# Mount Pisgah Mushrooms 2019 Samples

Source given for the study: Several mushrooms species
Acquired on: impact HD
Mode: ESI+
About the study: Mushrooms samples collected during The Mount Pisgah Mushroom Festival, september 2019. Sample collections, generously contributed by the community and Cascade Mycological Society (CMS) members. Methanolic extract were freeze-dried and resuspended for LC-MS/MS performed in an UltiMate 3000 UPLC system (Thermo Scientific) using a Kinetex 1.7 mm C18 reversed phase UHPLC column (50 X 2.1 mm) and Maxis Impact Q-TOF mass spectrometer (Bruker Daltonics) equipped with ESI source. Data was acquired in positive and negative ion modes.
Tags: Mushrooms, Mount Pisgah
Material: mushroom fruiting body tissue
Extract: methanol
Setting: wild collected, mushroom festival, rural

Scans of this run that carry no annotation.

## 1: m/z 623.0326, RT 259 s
125.9689, 3; 289.9318, 4; 291.9257, 3; 331.9434, 9; 351.9512, 5; 353.9466, 4; 393.9636, 16; 413.9731, 7; 415.9670, 9; 455.9830, 13; 457.9806, 5; 475.9879, 16; 477.9859, 30; 478.9847, 3; 540.0050, 81; 541.0062, 10; 558.0154, 25; 623.0319, 100

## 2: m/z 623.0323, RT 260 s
289.9294, 8; 331.9446, 12; 333.9420, 5; 351.9512, 9; 353.9459, 5; 373.9604, 5; 393.9641, 19; 413.9729, 10; 415.9656, 12; 455.9826, 16; 457.9796, 5; 475.9875, 18; 477.9849, 37; 478.9886, 5; 540.0030, 90; 541.0048, 11; 558.0150, 33; 623.0323, 100

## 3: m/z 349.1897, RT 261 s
121.0794, 5; 133.0048, 6; 143.0659, 5; 147.0962, 5; 159.0956, 5; 173.1161, 4; 251.1231, 5; 277.1270, 12; 299.1909, 6; 333.1648, 7; 347.2121, 4; 349.1883, 100

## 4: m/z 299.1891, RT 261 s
105.0449, 2; 121.0777, 4; 130.0545, 2; 131.0627, 7; 145.0797, 100; 146.0834, 11; 147.0952, 6; 157.0805, 3; 159.0963, 3; 169.0818, 7; 171.0972, 4; 185.1141, 3; 197.1150, 8; 211.1317, 3; 238.1568, 2; 253.1811, 3; 284.1646, 8; 299.1892, 42

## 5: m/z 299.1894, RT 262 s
105.0448, 3; 119.0615, 3; 121.0772, 3; 130.0545, 3; 131.0623, 9; 145.0797, 100; 146.0835, 11; 147.0949, 6; 157.0809, 3; 159.0970, 3; 169.0820, 7; 171.0973, 4; 183.0986, 3; 185.1140, 3; 197.1145, 10; 253.1818, 3; 284.1655, 8; 299.1893, 36

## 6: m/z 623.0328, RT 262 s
331.9429, 7; 351.9489, 6; 393.9633, 13; 413.9709, 10; 415.9666, 8; 455.9838, 11; 457.9779, 5; 475.9901, 15; 477.9863, 25; 540.0036, 75; 541.0065, 8; 558.0153, 23; 623.0320, 100

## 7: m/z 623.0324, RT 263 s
269.9237, 5; 289.9338, 5; 331.9444, 9; 351.9534, 6; 353.9495, 5; 393.9637, 18; 413.9734, 10; 415.9663, 13; 455.9825, 14; 457.9793, 5; 475.9906, 15; 477.9854, 35; 540.0040, 82; 541.0066, 9; 558.0145, 29; 623.0323, 100

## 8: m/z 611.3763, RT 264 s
85.0018, 1; 133.0638, 1; 202.0871, 2; 243.0995, 1; 245.1708, 1; 319.2088, 1; 325.2199, 2; 331.1779, 2; 334.1666, 1; 464.3067, 1; 509.2671, 2; 608.3051, 1; 608.4230, 1; 609.3627, 10; 611.3760, 100

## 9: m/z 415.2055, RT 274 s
79.0262, 1; 91.0289, 2; 105.0446, 3; 107.0608, 14; 108.0635, 2; 117.0477, 2; 119.0618, 100; 120.0657, 10; 125.0732, 1; 129.0285, 2; 133.0436, 3; 135.0571, 12; 136.0623, 2; 145.0798, 1; 147.0951, 2; 161.0778, 2; 280.1781, 2; 294.1927, 2

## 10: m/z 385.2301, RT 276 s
129.0470, 6; 131.0634, 6; 142.0541, 2; 143.0635, 17; 145.0802, 12; 155.0637, 3; 156.0732, 3; 157.0805, 13; 169.0803, 3; 171.0974, 100; 172.1012, 12; 183.0988, 15; 184.1026, 2; 185.1133, 7; 197.1140, 4; 211.1300, 5; 252.1741, 4; 267.1986, 3

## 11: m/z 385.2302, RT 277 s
129.0465, 6; 131.0620, 6; 141.0485, 7; 143.0632, 12; 145.0801, 31; 156.0736, 6; 157.0816, 10; 158.0786, 4; 161.1112, 4; 171.0979, 100; 172.1008, 9; 180.0526, 4; 183.0995, 13; 185.1140, 12; 197.1134, 4; 212.1357, 3; 252.1766, 7; 267.1932, 3

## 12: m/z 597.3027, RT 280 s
81.0425, 2; 95.0600, 5; 98.9586, 6; 109.0763, 3; 121.0774, 4; 123.0936, 3; 135.0932, 2; 137.1095, 2; 154.9894, 15; 173.0015, 4; 245.2121, 4; 261.0231, 5; 263.2238, 7; 317.0506, 2; 335.0648, 3; 337.2639, 100; 338.2673, 23; 339.2719, 3

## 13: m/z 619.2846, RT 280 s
264.9944, 16; 283.0072, 31; 331.9444, 8; 337.2628, 25; 351.9520, 6; 393.9626, 17; 413.9708, 11; 415.9659, 12; 439.2177, 22; 440.2179, 8; 455.9828, 19; 457.2311, 9; 475.9916, 18; 477.9854, 29; 540.0027, 100; 541.0079, 10; 558.0141, 28; 619.2864, 54

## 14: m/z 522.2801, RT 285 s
81.0417, 4; 88.0126, 10; 95.0596, 11; 97.0742, 4; 98.9574, 11; 106.0247, 5; 121.0782, 5; 133.0798, 6; 137.1111, 4; 147.0945, 4; 154.9909, 13; 173.0016, 18; 245.2113, 4; 263.2227, 11; 311.1834, 4; 337.2641, 100; 338.2695, 24; 350.2617, 16

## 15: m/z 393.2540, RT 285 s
105.0443, 13; 143.0588, 5; 231.1632, 5; 247.9245, 5; 281.1653, 5; 333.1328, 6; 393.2545, 100

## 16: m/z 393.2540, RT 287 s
145.0791, 3; 173.1115, 3; 174.9742, 2; 175.0057, 2; 317.1965, 2; 322.2279, 3; 369.1347, 3; 373.1618, 2; 391.2385, 3; 393.2536, 100

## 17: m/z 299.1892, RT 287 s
117.0455, 15; 129.0466, 11; 131.0638, 15; 133.0791, 40; 141.0473, 11; 143.0641, 15; 155.0649, 80; 156.0693, 13; 159.0972, 32; 169.0821, 28; 173.1135, 19; 183.0971, 19; 185.1131, 9; 197.1155, 42; 210.1229, 10; 211.1318, 58; 253.1810, 100; 254.1844, 19

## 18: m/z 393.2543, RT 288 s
95.0636, 5; 148.0935, 13; 150.1046, 5; 182.0997, 5; 274.2067, 16; 290.9714, 5; 292.2154, 100; 293.2186, 15; 330.2331, 12; 338.2234, 49; 339.2249, 18; 348.2401, 23; 359.2171, 5; 371.1435, 6; 391.0711, 6; 391.1538, 5; 391.2321, 8; 393.2541, 53

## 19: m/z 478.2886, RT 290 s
81.0419, 4; 91.0273, 2; 93.0437, 2; 95.0594, 7; 98.9595, 4; 109.0765, 5; 123.0934, 2; 147.0958, 2; 154.9904, 2; 173.0018, 3; 216.0463, 4; 245.2116, 2; 263.2222, 6; 306.2687, 23; 307.2725, 5; 337.2643, 100; 338.2672, 28; 339.2686, 4

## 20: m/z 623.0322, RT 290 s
283.0073, 10; 331.9444, 8; 351.9530, 7; 393.9636, 20; 413.9691, 11; 415.9656, 11; 455.9827, 18; 457.9804, 5; 475.9893, 16; 477.9861, 32; 478.9774, 4; 540.0036, 87; 541.0049, 11; 558.0151, 27; 623.0313, 100

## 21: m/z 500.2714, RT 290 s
95.0581, 8; 120.9423, 16; 133.0794, 8; 139.0512, 6; 176.9722, 6; 194.9832, 11; 335.1786, 8; 337.2637, 38; 362.2631, 10; 377.2610, 7; 412.2380, 15; 439.2174, 14; 440.2185, 10; 457.2286, 100; 458.2277, 17; 459.2416, 7; 497.3623, 9; 500.2672, 9

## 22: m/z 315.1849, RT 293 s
117.0452, 4; 129.0465, 3; 131.0626, 6; 145.0435, 9; 147.0590, 8; 157.0442, 8; 171.0610, 14; 172.0660, 2; 173.0765, 4; 187.0935, 100; 188.0970, 12; 199.0947, 15; 200.0977, 2; 209.1159, 7; 213.1110, 15; 227.1273, 9; 269.1773, 4; 315.1845, 12

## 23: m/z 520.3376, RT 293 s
81.0414, 3; 86.0322, 3; 86.0698, 3; 104.0822, 21; 124.9758, 7; 166.0447, 2; 179.0475, 6; 184.0551, 100; 185.0596, 9; 187.0965, 2; 258.0943, 4; 337.2646, 6; 339.2790, 4; 351.1458, 2; 502.3238, 5; 503.3281, 2; 517.3846, 2; 520.3340, 10

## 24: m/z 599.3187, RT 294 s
97.0762, 2; 98.9586, 5; 109.0765, 2; 111.0927, 2; 121.0765, 2; 135.0942, 2; 149.1109, 2; 154.9894, 16; 165.1433, 1; 173.0021, 2; 202.0916, 3; 247.2259, 2; 261.0245, 2; 265.2409, 5; 335.0645, 2; 339.2801, 100; 340.2831, 21; 341.2884, 3

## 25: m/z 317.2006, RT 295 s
119.0619, 9; 121.0796, 11; 131.0623, 13; 145.0772, 9; 147.0590, 12; 149.0750, 37; 159.0953, 11; 161.0761, 10; 163.0920, 10; 171.0949, 12; 175.0923, 33; 187.0932, 51; 189.1116, 14; 197.1139, 9; 215.1270, 10; 253.1813, 11; 271.1936, 30; 317.2001, 100

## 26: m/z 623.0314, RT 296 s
331.9449, 7; 351.9508, 5; 353.9492, 4; 393.9637, 12; 413.9670, 7; 415.9680, 9; 455.9814, 18; 457.9741, 5; 475.9881, 18; 477.9847, 27; 478.9822, 4; 540.0038, 84; 541.0072, 9; 558.0157, 23; 623.0317, 100

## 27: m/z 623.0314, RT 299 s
289.9325, 4; 331.9429, 9; 351.9526, 5; 393.9626, 18; 395.9581, 4; 413.9673, 8; 415.9659, 10; 455.9836, 16; 457.9791, 5; 475.9888, 16; 477.9855, 27; 540.0043, 85; 541.0052, 8; 558.0155, 32; 623.0318, 100

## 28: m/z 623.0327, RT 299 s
289.9315, 5; 331.9437, 8; 351.9516, 9; 352.9325, 4; 373.9568, 6; 393.9637, 20; 395.9573, 5; 413.9715, 13; 415.9688, 12; 455.9828, 22; 457.9774, 7; 475.9914, 23; 477.9855, 36; 540.0035, 94; 541.0074, 13; 558.0145, 35; 623.0314, 100

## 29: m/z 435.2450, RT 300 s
81.0420, 7; 93.0437, 4; 95.0587, 18; 98.9588, 21; 109.0759, 9; 119.0631, 5; 121.0767, 4; 123.0924, 5; 133.0773, 6; 147.0967, 6; 154.9903, 12; 161.1106, 4; 163.1289, 4; 173.0022, 8; 245.2106, 7; 263.2226, 12; 337.2647, 100; 338.2686, 22

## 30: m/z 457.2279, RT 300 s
69.0401, 4; 81.0417, 8; 95.0586, 9; 107.0618, 4; 109.0763, 5; 120.9419, 14; 123.0933, 3; 135.0942, 4; 147.0970, 6; 149.1127, 4; 194.9848, 9; 337.1996, 3; 337.2643, 100; 338.2686, 19; 339.2715, 3; 359.2434, 5; 360.2546, 5; 457.2312, 14
